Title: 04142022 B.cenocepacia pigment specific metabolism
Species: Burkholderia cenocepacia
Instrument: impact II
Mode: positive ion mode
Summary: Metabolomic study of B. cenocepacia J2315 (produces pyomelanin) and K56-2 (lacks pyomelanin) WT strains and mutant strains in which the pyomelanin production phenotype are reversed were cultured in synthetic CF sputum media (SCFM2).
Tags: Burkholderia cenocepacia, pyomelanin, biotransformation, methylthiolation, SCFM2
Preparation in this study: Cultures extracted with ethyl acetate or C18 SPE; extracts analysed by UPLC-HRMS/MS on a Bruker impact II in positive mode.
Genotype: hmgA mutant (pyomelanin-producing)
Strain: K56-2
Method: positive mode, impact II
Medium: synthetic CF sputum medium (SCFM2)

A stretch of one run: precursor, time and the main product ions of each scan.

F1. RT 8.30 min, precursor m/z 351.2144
351.2142 (999), 349.1978 (69)

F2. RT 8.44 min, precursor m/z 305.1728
305.1724 (999), 304.1903 (28)

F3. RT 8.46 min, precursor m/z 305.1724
305.1725 (999)

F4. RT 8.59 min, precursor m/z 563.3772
563.3759 (999), 305.1723 (160), 306.1749 (47)

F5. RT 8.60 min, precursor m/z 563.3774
563.3755 (999), 305.1731 (152), 279.1576 (50), 306.1758 (47)

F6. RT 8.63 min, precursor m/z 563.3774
563.3758 (999), 305.1724 (207), 279.1563 (40), 307.1852 (31)

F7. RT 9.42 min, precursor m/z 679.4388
351.2137 (999), 352.2175 (182), 288.2168 (104), 120.0658 (51), 349.2012 (32)

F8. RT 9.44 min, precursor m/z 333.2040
333.2033 (999), 331.1870 (43)

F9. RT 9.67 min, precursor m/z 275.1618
275.1613 (999), 261.9788 (107), 212.9694 (89), 215.0206 (39), 184.9724 (39)

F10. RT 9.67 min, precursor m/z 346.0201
346.0200 (999), 330.9966 (604), 332.0010 (109), 315.9735 (72)

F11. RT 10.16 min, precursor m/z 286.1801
286.1803 (999), 198.0907 (202), 184.0762 (161), 159.0673 (126), 225.1844 (81), 127.1115 (62), 158.0604 (62), 284.2211 (54), 249.1858 (47), 172.0754 (45), 144.0436 (45)

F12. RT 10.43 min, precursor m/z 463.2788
395.2519 (999), 463.2809 (541), 351.2258 (205), 438.2300 (164), 377.2414 (155), 147.0757 (99)
